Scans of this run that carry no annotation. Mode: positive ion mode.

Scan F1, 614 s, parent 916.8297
<peaks>
m/z 88.1128, intensità 82
m/z 573.4826, intensità 12
m/z 575.5018, intensità 21
m/z 577.5177, intensità 18
m/z 599.5018, intensità 21
m/z 601.5179, intensità 19
m/z 603.5325, intensità 45
m/z 605.5469, intensità 357
m/z 612.6123, intensità 17
m/z 615.5027, intensità 13
m/z 617.5225, intensità 11
m/z 855.7451, intensità 13
m/z 899.7656, intensità 64
m/z 916.8206, intensità 999
</peaks>

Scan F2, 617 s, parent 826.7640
<peaks>
m/z 524.4748, intensità 39
m/z 525.4786, intensità 99
m/z 526.4824, intensità 110
m/z 527.4868, intensità 57
m/z 550.4880, intensità 39
m/z 551.4918, intensità 99
m/z 552.4969, intensità 152
m/z 553.4994, intensità 119
m/z 554.5103, intensità 17
m/z 578.5308, intensità 21
m/z 579.5263, intensità 73
m/z 580.5289, intensità 110
m/z 581.5311, intensità 84
m/z 826.7651, intensità 999
</peaks>

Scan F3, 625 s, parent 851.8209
<peaks>
m/z 549.4855, intensità 36
m/z 550.4854, intensità 75
m/z 551.4991, intensità 340
m/z 552.5039, intensità 547
m/z 553.5105, intensità 237
m/z 554.5131, intensità 184
m/z 575.4976, intensità 42
m/z 576.5037, intensità 196
m/z 577.5137, intensità 691
m/z 578.5192, intensità 999
m/z 579.5265, intensità 79
m/z 580.5292, intensità 71
m/z 606.5400, intensità 32
m/z 834.7579, intensità 38
</peaks>

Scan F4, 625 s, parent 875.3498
<peaks>
m/z 263.2361, intensità 60
m/z 265.2519, intensità 34
m/z 575.5011, intensità 934
m/z 576.5049, intensità 716
m/z 577.5164, intensità 892
m/z 578.5200, intensità 698
m/z 601.5167, intensità 999
m/z 602.5207, intensità 815
m/z 603.5327, intensità 76
m/z 604.5358, intensità 87
m/z 840.7505, intensità 52
m/z 857.7571, intensità 78
m/z 858.7625, intensità 272
m/z 872.9880, intensità 49
</peaks>

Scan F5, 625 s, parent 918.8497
<peaks>
m/z 612.8877, intensità 81
m/z 613.8905, intensità 999
m/z 614.8947, intensità 715
m/z 615.8979, intensità 56
m/z 918.8541, intensità 158
</peaks>

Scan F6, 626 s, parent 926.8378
<peaks>
m/z 577.5129, intensità 386
m/z 578.5182, intensità 451
m/z 579.5238, intensità 388
m/z 601.5187, intensità 241
m/z 603.5323, intensità 565
m/z 604.5360, intensità 868
m/z 605.5401, intensità 875
m/z 624.5067, intensità 192
m/z 625.5064, intensità 311
m/z 626.5207, intensità 226
m/z 627.5299, intensità 930
m/z 629.5434, intensità 495
m/z 653.5381, intensità 373
m/z 909.7831, intensità 999
</peaks>

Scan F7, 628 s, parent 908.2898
<peaks>
m/z 577.5142, intensità 474
m/z 599.4974, intensità 407
m/z 601.5126, intensità 654
m/z 603.5300, intensità 682
m/z 604.8356, intensità 194
m/z 605.5311, intensità 265
m/z 605.8425, intensità 100
m/z 607.8568, intensità 118
m/z 608.8542, intensità 136
m/z 609.8611, intensità 130
m/z 627.5309, intensità 322
m/z 883.7775, intensità 140
m/z 900.7884, intensità 280
m/z 908.2891, intensità 999
</peaks>

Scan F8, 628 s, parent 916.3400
<peaks>
m/z 610.8712, intensità 34
m/z 611.8770, intensità 418
m/z 612.8844, intensità 387
m/z 613.8915, intensità 150
m/z 614.8989, intensità 17
m/z 916.3387, intensità 999
</peaks>

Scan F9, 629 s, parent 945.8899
<peaks>
m/z 88.0803, intensità 55
m/z 88.1132, intensità 999
m/z 89.1169, intensità 108
m/z 603.5408, intensità 45
m/z 611.8984, intensità 68
m/z 612.8845, intensità 109
m/z 928.8467, intensità 67
m/z 942.8218, intensità 51
m/z 942.8768, intensità 101
</peaks>

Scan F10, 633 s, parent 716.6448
<peaks>
m/z 135.1121, intensità 25
m/z 147.1160, intensità 29
m/z 161.1304, intensità 27
m/z 175.1464, intensità 40
m/z 217.1924, intensità 28
m/z 247.2496, intensità 39
m/z 259.2429, intensità 24
m/z 369.3501, intensità 999
m/z 370.3544, intensità 332
m/z 371.3587, intensità 282
m/z 395.3619, intensità 103
m/z 397.3810, intensità 43
m/z 699.6001, intensità 28
m/z 716.6348, intensità 549
</peaks>

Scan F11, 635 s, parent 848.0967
<peaks>
m/z 297.1328, intensità 60
m/z 523.4752, intensità 514
m/z 550.4923, intensità 243
m/z 550.5486, intensità 41
m/z 551.4792, intensità 81
m/z 551.5042, intensità 999
m/z 603.5281, intensità 42
</peaks>

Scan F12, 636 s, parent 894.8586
<peaks>
m/z 88.1129, intensità 111
m/z 265.2455, intensità 85
m/z 339.2836, intensità 92
m/z 575.5018, intensità 505
m/z 577.5148, intensità 963
m/z 578.5195, intensità 194
m/z 579.0901, intensità 112
m/z 579.5270, intensità 334
m/z 603.5309, intensità 999
m/z 605.5361, intensità 105
m/z 841.7625, intensità 227
m/z 859.7036, intensità 128
m/z 859.7584, intensità 76
m/z 876.7930, intensità 275
</peaks>

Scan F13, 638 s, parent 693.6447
<peaks>
m/z 135.1188, intensità 31
m/z 147.1165, intensità 22
m/z 148.1217, intensità 28
m/z 161.1300, intensità 21
m/z 162.1350, intensità 25
m/z 244.2114, intensità 24
m/z 257.2286, intensità 30
m/z 369.3497, intensità 403
m/z 370.3548, intensità 999
m/z 371.3571, intensità 701
m/z 372.3617, intensità 223
m/z 676.6137, intensità 24
</peaks>

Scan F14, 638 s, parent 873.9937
<peaks>
m/z 573.4862, intensità 319
m/z 574.4851, intensità 440
m/z 574.5917, intensità 456
m/z 575.5053, intensità 502
m/z 576.5095, intensità 999
m/z 591.5298, intensità 509
m/z 599.4775, intensità 210
m/z 599.5051, intensità 326
m/z 600.5164, intensità 326
m/z 855.7614, intensità 223
m/z 856.7556, intensità 724
m/z 856.8112, intensità 501
m/z 856.8517, intensità 279
m/z 856.9072, intensità 334
</peaks>

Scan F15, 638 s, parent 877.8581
<peaks>
m/z 265.2509, intensità 36
m/z 313.2726, intensità 28
m/z 575.5016, intensità 279
m/z 576.5052, intensità 465
m/z 577.5165, intensità 734
m/z 578.5195, intensità 999
m/z 579.5327, intensità 270
m/z 580.5350, intensità 439
m/z 603.5324, intensità 607
m/z 604.5358, intensità 908
m/z 605.5492, intensità 38
m/z 606.5507, intensità 79
m/z 860.7772, intensità 117
m/z 874.9993, intensità 56
</peaks>

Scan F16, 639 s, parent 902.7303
<peaks>
m/z 263.2363, intensità 45
m/z 265.2522, intensità 45
m/z 339.2891, intensità 45
m/z 341.3051, intensità 28
m/z 575.5023, intensità 116
m/z 577.5177, intensità 180
m/z 579.5326, intensità 26
m/z 601.5170, intensità 733
m/z 603.5322, intensità 999
m/z 605.5470, intensità 680
m/z 629.5491, intensità 291
m/z 867.7789, intensità 49
m/z 885.7893, intensità 306
m/z 899.9352, intensità 50
</peaks>

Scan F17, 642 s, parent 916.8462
<peaks>
m/z 589.5173, intensità 77
m/z 591.5327, intensità 106
m/z 601.5177, intensità 89
m/z 603.5335, intensità 463
m/z 615.5327, intensità 56
m/z 617.5485, intensità 999
m/z 619.5666, intensità 166
m/z 629.5475, intensità 159
m/z 631.5674, intensità 36
m/z 634.6463, intensità 54
m/z 643.5669, intensità 47
m/z 898.8937, intensità 42
m/z 899.8082, intensità 93
</peaks>

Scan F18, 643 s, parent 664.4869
<peaks>
m/z 88.1152, intensità 71
m/z 133.0814, intensità 88
m/z 229.1890, intensità 115
m/z 233.1904, intensità 77
m/z 369.3518, intensità 999
m/z 370.3549, intensità 244
m/z 496.2571, intensità 56
m/z 496.2759, intensità 56
m/z 577.4124, intensità 61
m/z 608.3750, intensità 63
m/z 629.5330, intensità 445
m/z 629.5592, intensità 509
m/z 647.5489, intensità 65
m/z 664.4966, intensità 131
</peaks>

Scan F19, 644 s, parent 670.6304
<peaks>
m/z 148.1213, intensità 30
m/z 161.1309, intensità 23
m/z 162.1348, intensità 31
m/z 175.1426, intensità 21
m/z 176.1548, intensità 33
m/z 244.2147, intensità 30
m/z 245.2169, intensità 22
m/z 260.2457, intensità 29
m/z 369.3518, intensità 175
m/z 370.3537, intensità 579
m/z 371.3594, intensità 999
m/z 372.3616, intensità 824
m/z 373.3664, intensità 310
m/z 670.6322, intensità 950
</peaks>

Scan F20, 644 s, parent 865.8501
<peaks>
m/z 551.5016, intensità 158
m/z 552.5067, intensità 243
m/z 563.5035, intensità 144
m/z 564.5059, intensità 265
m/z 565.5154, intensità 404
m/z 566.5212, intensità 681
m/z 577.5178, intensità 223
m/z 578.5203, intensità 490
m/z 579.5336, intensità 67
m/z 580.5368, intensità 149
m/z 591.5321, intensità 476
m/z 592.5369, intensità 999
m/z 605.5490, intensità 48
m/z 606.5538, intensità 165
</peaks>

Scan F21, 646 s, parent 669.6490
<peaks>
m/z 147.1178, intensità 27
m/z 148.1202, intensità 27
m/z 161.1311, intensità 24
m/z 162.1363, intensità 27
m/z 244.2137, intensità 27
m/z 369.3513, intensità 249
m/z 370.3544, intensità 822
m/z 371.3584, intensità 999
m/z 372.3616, intensità 483
m/z 652.5995, intensità 20
</peaks>

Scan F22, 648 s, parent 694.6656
<peaks>
m/z 147.1159, intensità 22
m/z 161.1328, intensità 24
m/z 369.3520, intensità 433
m/z 370.3550, intensità 999
m/z 371.3585, intensità 647
m/z 579.5334, intensità 92
m/z 677.6160, intensità 24
</peaks>

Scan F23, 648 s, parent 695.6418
<peaks>
m/z 135.1184, intensità 21
m/z 147.1175, intensità 37
m/z 148.1199, intensità 21
m/z 161.1351, intensità 32
m/z 162.1357, intensità 24
m/z 243.2071, intensità 22
m/z 244.2149, intensità 30
m/z 369.3518, intensità 253
m/z 370.3540, intensità 936
m/z 371.3583, intensità 999
m/z 372.3621, intensità 412
m/z 580.5379, intensità 264
m/z 695.6426, intensità 825
</peaks>

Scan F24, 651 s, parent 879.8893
<peaks>
m/z 552.5044, intensità 27
m/z 577.5181, intensità 512
m/z 578.5208, intensità 936
m/z 579.5330, intensità 519
m/z 580.5363, intensità 948
m/z 605.5491, intensità 469
m/z 606.5524, intensità 999
m/z 608.5688, intensità 29
m/z 862.7919, intensità 35
m/z 877.0164, intensità 29
</peaks>

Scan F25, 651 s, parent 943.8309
<peaks>
m/z 603.5403, intensità 64
m/z 605.5562, intensità 81
m/z 607.5728, intensità 48
m/z 622.5984, intensità 19
m/z 631.5734, intensità 25
m/z 644.5622, intensità 16
m/z 644.5958, intensità 18
m/z 645.5286, intensità 92
m/z 646.5872, intensità 57
m/z 673.5169, intensità 108
m/z 737.6218, intensità 45
m/z 737.6487, intensità 137
m/z 926.8201, intensità 19
m/z 943.8229, intensità 999
</peaks>

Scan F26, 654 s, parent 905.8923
<peaks>
m/z 576.5007, intensità 36
m/z 577.5175, intensità 48
m/z 578.5211, intensità 74
m/z 579.5334, intensità 59
m/z 580.5336, intensità 30
m/z 603.5338, intensità 372
m/z 604.5366, intensità 791
m/z 605.5502, intensità 451
m/z 606.5541, intensità 999
m/z 607.5643, intensità 120
m/z 608.5660, intensità 260
m/z 631.5642, intensità 53
m/z 632.5722, intensità 110
m/z 902.9389, intensità 30
</peaks>

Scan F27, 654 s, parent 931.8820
<peaks>
m/z 601.5137, intensità 194
m/z 602.5231, intensità 265
m/z 603.5301, intensità 182
m/z 604.5377, intensità 377
m/z 606.5548, intensità 250
m/z 608.5683, intensità 308
m/z 629.5508, intensità 387
m/z 630.5511, intensità 894
m/z 631.5652, intensità 394
m/z 632.5663, intensità 999
m/z 633.5785, intensità 213
m/z 634.5829, intensità 444
m/z 658.5815, intensità 266
m/z 914.8243, intensità 344
</peaks>

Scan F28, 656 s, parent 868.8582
<peaks>
m/z 579.5337, intensità 266
m/z 580.5362, intensità 906
m/z 581.5391, intensità 999
</peaks>

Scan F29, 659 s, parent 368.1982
<peaks>
m/z 59.0552, intensità 234
m/z 67.0576, intensità 62
m/z 101.0668, intensità 383
m/z 102.0860, intensità 231
m/z 131.0843, intensità 523
m/z 147.1133, intensità 92
m/z 159.1148, intensità 288
m/z 213.1628, intensità 111
m/z 247.2493, intensità 120
m/z 255.2066, intensità 365
m/z 326.1642, intensità 825
m/z 333.1834, intensità 417
m/z 351.2232, intensità 999
</peaks>

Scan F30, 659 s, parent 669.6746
<peaks>
m/z 147.1163, intensità 26
m/z 161.1310, intensità 34
m/z 369.3507, intensità 676
m/z 370.3543, intensità 999
</peaks>

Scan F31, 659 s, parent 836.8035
<peaks>
m/z 184.0706, intensità 120
m/z 251.2581, intensità 35
m/z 537.5172, intensità 999
m/z 549.4807, intensità 34
m/z 551.4998, intensità 173
m/z 563.5133, intensità 308
m/z 563.5422, intensità 910
m/z 565.5369, intensità 131
m/z 577.5063, intensità 460
m/z 591.5668, intensità 89
m/z 819.7457, intensità 42
m/z 819.7829, intensità 63
m/z 819.8019, intensità 221
m/z 836.7980, intensità 901
</peaks>

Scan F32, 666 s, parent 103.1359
<peaks>
m/z 58.0663, intensità 15
m/z 59.0693, intensità 22
m/z 59.0789, intensità 6
m/z 60.0476, intensità 162
m/z 60.0839, intensità 101
m/z 61.0506, intensità 127
m/z 61.0864, intensità 92
m/z 74.0991, intensità 6
m/z 75.1032, intensità 8
m/z 103.1325, intensità 999
</peaks>

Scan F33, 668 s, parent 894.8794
<peaks>
m/z 551.5044, intensità 24
m/z 579.5352, intensità 509
m/z 593.5497, intensità 155
m/z 607.5663, intensità 999
m/z 621.5789, intensità 104
</peaks>

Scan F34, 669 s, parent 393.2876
<peaks>
m/z 57.0730, intensità 39
m/z 71.0859, intensità 30
m/z 113.1303, intensità 37
m/z 121.0311, intensità 20
m/z 122.0315, intensità 26
m/z 149.0228, intensità 999
m/z 150.0262, intensità 878
m/z 151.0280, intensità 584
m/z 167.0330, intensità 99
m/z 168.0351, intensità 105
m/z 169.0345, intensità 57
m/z 280.1658, intensità 95
m/z 281.1653, intensità 63
m/z 393.2910, intensità 726
</peaks>

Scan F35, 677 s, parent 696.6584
<peaks>
m/z 147.1157, intensità 23
m/z 161.1322, intensità 26
m/z 243.2099, intensità 21
m/z 327.2317, intensità 25
m/z 369.3518, intensità 999
m/z 397.3813, intensità 211
m/z 581.5405, intensità 222
m/z 696.6621, intensità 332
</peaks>

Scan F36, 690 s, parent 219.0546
<peaks>
m/z 54.9885, intensità 59
m/z 71.9538, intensità 28
m/z 98.9758, intensità 999
m/z 158.9959, intensità 102
m/z 159.0319, intensità 364
m/z 161.1344, intensità 26
m/z 177.0433, intensità 31
m/z 185.1316, intensità 22
m/z 200.9256, intensità 29
m/z 203.1429, intensità 102
</peaks>

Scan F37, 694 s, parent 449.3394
<peaks>
m/z 59.0630, intensità 999
m/z 102.1269, intensità 48
m/z 366.2087, intensità 70
</peaks>

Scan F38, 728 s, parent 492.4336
<peaks>
m/z 60.0827, intensità 23
m/z 102.1279, intensità 999
m/z 251.0446, intensità 31
m/z 307.1100, intensità 42
m/z 363.1708, intensità 130
m/z 419.2357, intensità 80
m/z 475.2971, intensità 145
</peaks>

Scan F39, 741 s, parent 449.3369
<peaks>
m/z 59.0627, intensità 999
m/z 366.2034, intensità 23
m/z 432.3353, intensità 34
</peaks>

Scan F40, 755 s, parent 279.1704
<peaks>
m/z 54.9880, intensità 24
m/z 98.9758, intensità 971
m/z 121.0279, intensità 46
m/z 149.0231, intensità 999
m/z 158.9959, intensità 381
m/z 159.0322, intensità 630
m/z 167.0334, intensità 27
m/z 173.0509, intensità 38
m/z 201.0460, intensità 425
m/z 205.0848, intensità 85
m/z 219.0538, intensità 161
m/z 219.0902, intensità 182
</peaks>

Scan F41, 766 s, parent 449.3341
<peaks>
m/z 59.0628, intensità 999
m/z 102.1268, intensità 36
m/z 366.1682, intensità 31
m/z 366.2126, intensità 46
</peaks>

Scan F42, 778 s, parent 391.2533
<peaks>
m/z 57.0723, intensità 22
m/z 71.0872, intensità 28
m/z 113.1327, intensità 21
m/z 121.0282, intensità 21
m/z 149.0231, intensità 999
m/z 167.0334, intensità 122
m/z 261.1484, intensità 20
m/z 279.1578, intensità 75
</peaks>

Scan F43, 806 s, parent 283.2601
<peaks>
m/z 96.9509, intensità 104
m/z 102.9676, intensità 225
m/z 114.9610, intensità 999
m/z 139.0136, intensità 49
m/z 162.9886, intensità 100
m/z 163.0243, intensità 160
m/z 171.0225, intensità 268
m/z 223.0444, intensità 60
m/z 223.1077, intensità 121
m/z 227.0881, intensità 258
m/z 241.0826, intensità 46
m/z 241.1185, intensità 69
m/z 241.1548, intensità 84
m/z 283.2628, intensità 151
</peaks>

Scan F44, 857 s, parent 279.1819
<peaks>
m/z 54.9879, intensità 25
m/z 98.9757, intensità 994
m/z 121.0276, intensità 42
m/z 149.0221, intensità 999
m/z 158.9958, intensità 393
m/z 159.0320, intensità 620
m/z 167.0336, intensità 21
m/z 173.0502, intensità 30
m/z 201.0456, intensità 372
m/z 205.0851, intensità 75
m/z 219.0533, intensità 165
m/z 219.0889, intensità 169
</peaks>

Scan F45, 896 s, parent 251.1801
<peaks>
m/z 59.0528, intensità 35
m/z 121.0294, intensità 88
m/z 149.0233, intensità 999
m/z 149.0614, intensità 35
m/z 177.0538, intensità 168
m/z 205.0851, intensità 59
m/z 205.1182, intensità 39
m/z 209.1320, intensità 33
m/z 251.1827, intensità 280
</peaks>

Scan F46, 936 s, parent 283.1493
<peaks>
m/z 96.9509, intensità 68
m/z 102.9682, intensità 366
m/z 114.9612, intensità 999
m/z 162.9858, intensità 116
m/z 163.0257, intensità 177
m/z 171.0238, intensità 281
m/z 223.0852, intensità 92
m/z 223.1058, intensità 68
m/z 223.1461, intensità 57
m/z 224.1137, intensità 54
m/z 227.0873, intensità 219
m/z 241.1564, intensità 113
m/z 265.2137, intensità 50
m/z 265.2462, intensità 71
</peaks>

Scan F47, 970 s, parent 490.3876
<peaks>
m/z 83.0866, intensità 78
m/z 88.1145, intensità 35
m/z 100.1127, intensità 453
m/z 149.0258, intensità 48
m/z 321.2021, intensità 30
m/z 391.2908, intensità 33
m/z 406.2242, intensità 34
m/z 407.1891, intensità 34
m/z 407.2176, intensità 59
m/z 407.2617, intensità 25
m/z 455.3358, intensità 116
m/z 473.2637, intensità 55
m/z 473.3494, intensità 27
m/z 490.3939, intensità 999
</peaks>

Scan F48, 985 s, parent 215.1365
<peaks>
m/z 69.9629, intensità 86
m/z 71.9417, intensità 69
m/z 89.0345, intensità 100
m/z 113.9506, intensità 999
m/z 131.0809, intensità 235
m/z 131.9607, intensità 126
m/z 154.9760, intensità 775
m/z 155.0769, intensità 36
m/z 156.0831, intensità 34
m/z 173.0920, intensità 35
m/z 173.1280, intensità 481
m/z 174.0067, intensità 105
m/z 198.1306, intensità 75
m/z 215.1352, intensità 240
</peaks>

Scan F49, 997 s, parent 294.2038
<peaks>
m/z 113.9497, intensità 180
m/z 131.9584, intensità 187
m/z 149.9610, intensità 114
m/z 161.0948, intensità 999
m/z 174.0069, intensità 320
m/z 203.1056, intensità 497
m/z 221.1174, intensità 507
m/z 234.0549, intensità 215
m/z 235.1654, intensità 99
m/z 238.1448, intensità 120
m/z 252.1672, intensità 151
m/z 277.1288, intensità 98
m/z 277.1797, intensità 486
m/z 277.2237, intensità 123
</peaks>

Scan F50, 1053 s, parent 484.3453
<peaks>
m/z 101.0609, intensità 144
m/z 175.0170, intensità 16
m/z 259.9824, intensità 58
m/z 383.3304, intensità 257
m/z 411.2656, intensità 218
m/z 467.3245, intensità 774
m/z 467.3540, intensità 52
m/z 484.3477, intensità 999
</peaks>

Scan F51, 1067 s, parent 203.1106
<peaks>
m/z 60.0480, intensità 81
m/z 82.9987, intensità 999
m/z 101.0090, intensità 777
m/z 101.9497, intensità 92
m/z 102.0915, intensità 324
m/z 102.1275, intensità 90
m/z 102.9542, intensità 48
m/z 128.9533, intensità 41
m/z 143.0163, intensità 200
m/z 143.0547, intensità 856
m/z 161.0950, intensità 30
m/z 161.9671, intensità 106
m/z 185.0849, intensità 28
m/z 203.1103, intensità 320
</peaks>

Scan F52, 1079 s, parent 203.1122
<peaks>
m/z 82.9987, intensità 999
m/z 101.0089, intensità 786
m/z 101.9489, intensità 64
m/z 102.0909, intensità 174
m/z 111.0024, intensità 57
m/z 143.0235, intensità 136
m/z 143.0547, intensità 815
m/z 161.0637, intensità 48
m/z 161.0951, intensità 42
m/z 161.9679, intensità 50
m/z 175.0748, intensità 54
m/z 185.1379, intensità 55
m/z 186.1068, intensità 41
m/z 203.1122, intensità 295
</peaks>

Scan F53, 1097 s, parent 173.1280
<peaks>
m/z 56.9645, intensità 44
m/z 84.0863, intensità 53
m/z 89.0351, intensità 682
m/z 110.9446, intensità 61
m/z 112.9243, intensità 656
m/z 113.9511, intensità 93
m/z 114.0381, intensità 31
m/z 129.0685, intensità 131
m/z 131.0818, intensità 999
m/z 131.9321, intensità 66
m/z 154.9121, intensità 180
m/z 154.9261, intensità 204
m/z 154.9771, intensità 180
m/z 156.0878, intensità 72
</peaks>

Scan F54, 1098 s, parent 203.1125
<peaks>
m/z 60.0476, intensità 51
m/z 82.9981, intensità 999
m/z 84.9974, intensità 32
m/z 101.0092, intensità 630
m/z 101.9786, intensità 32
m/z 102.0957, intensità 154
m/z 102.9680, intensità 48
m/z 119.0194, intensità 32
m/z 142.9789, intensità 85
m/z 143.0204, intensità 100
m/z 143.0545, intensità 516
m/z 159.0056, intensità 40
m/z 185.0975, intensità 32
m/z 203.1097, intensità 388
</peaks>

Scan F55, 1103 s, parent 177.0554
<peaks>
m/z 54.9890, intensità 114
m/z 56.9659, intensità 21
m/z 98.9750, intensità 999
m/z 99.0086, intensità 21
m/z 115.0499, intensità 30
m/z 131.0821, intensità 28
m/z 149.0241, intensità 183
m/z 158.9968, intensità 134
m/z 159.0319, intensità 326
m/z 159.0865, intensità 44
m/z 177.0555, intensità 98
</peaks>

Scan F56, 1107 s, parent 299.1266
<peaks>
m/z 96.9498, intensità 141
m/z 98.9758, intensità 61
m/z 130.9377, intensità 862
m/z 153.0144, intensità 58
m/z 180.9752, intensità 50
m/z 187.0000, intensità 999
m/z 194.9272, intensità 41
m/z 216.9511, intensità 228
m/z 236.9333, intensità 49
m/z 243.0641, intensità 452
m/z 257.9686, intensità 64
m/z 280.9252, intensità 40
m/z 282.2095, intensità 40
m/z 299.1276, intensità 566
</peaks>

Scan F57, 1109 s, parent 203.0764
<peaks>
m/z 60.0475, intensità 57
m/z 82.9990, intensità 999
m/z 101.0087, intensità 676
m/z 101.9503, intensità 81
m/z 101.9721, intensità 27
m/z 102.0925, intensità 178
m/z 111.0050, intensità 35
m/z 143.0194, intensità 166
m/z 143.0342, intensità 37
m/z 143.0548, intensità 820
m/z 161.0955, intensità 45
m/z 161.9675, intensità 29
m/z 162.0065, intensità 32
m/z 203.0771, intensità 102
</peaks>

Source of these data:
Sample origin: Homo sapiens
Run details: material: plasma
Study: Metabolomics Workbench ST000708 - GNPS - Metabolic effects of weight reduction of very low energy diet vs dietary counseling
